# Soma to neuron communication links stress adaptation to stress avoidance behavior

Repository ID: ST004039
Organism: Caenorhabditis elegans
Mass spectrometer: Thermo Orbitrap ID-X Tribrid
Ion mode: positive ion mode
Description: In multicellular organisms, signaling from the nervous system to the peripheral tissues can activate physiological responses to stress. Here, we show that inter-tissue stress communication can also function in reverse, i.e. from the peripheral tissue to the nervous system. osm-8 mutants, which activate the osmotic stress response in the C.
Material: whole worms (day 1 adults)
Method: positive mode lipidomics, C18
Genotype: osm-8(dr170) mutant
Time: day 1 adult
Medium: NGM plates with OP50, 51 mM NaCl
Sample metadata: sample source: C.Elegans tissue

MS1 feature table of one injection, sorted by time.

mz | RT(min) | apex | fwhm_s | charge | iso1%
1423.8212 | 3.59 | 1.9e5 | 6 | - | -
824.5073 | 3.59 | 1.8e5 | 39 | - | -
742.4650 | 3.59 | 1.5e5 | 14 | - | -
466.4255 | 3.59 | 1.5e5 | 17 | - | -
870.5127 | 3.59 | 1.4e5 | 56 | - | -
832.0541 | 3.59 | 1.3e5 | 21 | - | -
893.5362 | 3.59 | 1.2e5 | 26 | - | -
409.3312 | 3.59 | 1.1e5 | 23 | - | -
664.4192 | 3.61 | 6.6e5 | 9 | 1 | 42
746.4601 | 3.61 | 3.1e5 | 14 | - | -
874.5229 | 3.61 | 3.0e5 | 23 | 1 | 55
748.4750 | 3.61 | 2.8e5 | 17 | 1 | 60
452.2489 | 3.61 | 2.5e5 | 112 | - | -
872.5288 | 3.61 | 2.2e5 | 32 | - | -
552.3288 | 3.61 | 2.1e5 | 6 | - | -
894.5481 | 3.61 | 1.9e5 | 44 | 1 | 75
407.3518 | 3.61 | 1.9e5 | 21 | - | -
337.3100 | 3.61 | 1.7e5 | 23 | - | -
668.3899 | 3.61 | 1.5e5 | 9 | - | -
421.3676 | 3.61 | 1.5e5 | 44 | - | -
720.4444 | 3.61 | 1.2e5 | 18 | - | -
724.4562 | 3.61 | 1.2e5 | 9 | - | -
484.3996 | 3.61 | 1.2e5 | 33 | - | -
447.3104 | 3.64 | 1.0e6 | 8 | 1 | 36
604.3608 | 3.64 | 8.0e5 | 9 | 1 | 35
570.4577 | 3.64 | 5.6e5 | 18 | 1 | 35
886.5438 | 3.64 | 5.2e5 | 38 | - | -
712.4148 | 3.64 | 4.9e5 | 11 | 2 | 78
869.5364 | 3.64 | 3.6e5 | 29 | - | -
288.2533 | 3.64 | 3.4e5 | 44 | - | -
381.3362 | 3.64 | 2.9e5 | 30 | - | -
426.3942 | 3.64 | 2.6e5 | 43 | - | -
456.4047 | 3.64 | 2.3e5 | 38 | - | -
810.4919 | 3.64 | 1.9e5 | 17 | - | -
454.3890 | 3.64 | 1.7e5 | 21 | - | -
580.3601 | 3.64 | 1.6e5 | 18 | - | -
458.3839 | 3.64 | 1.4e5 | 43 | - | -
905.5576 | 3.64 | 1.3e5 | 41 | - | -
848.5292 | 3.64 | 1.3e5 | 26 | - | -
437.3624 | 3.64 | 1.2e5 | 18 | - | -
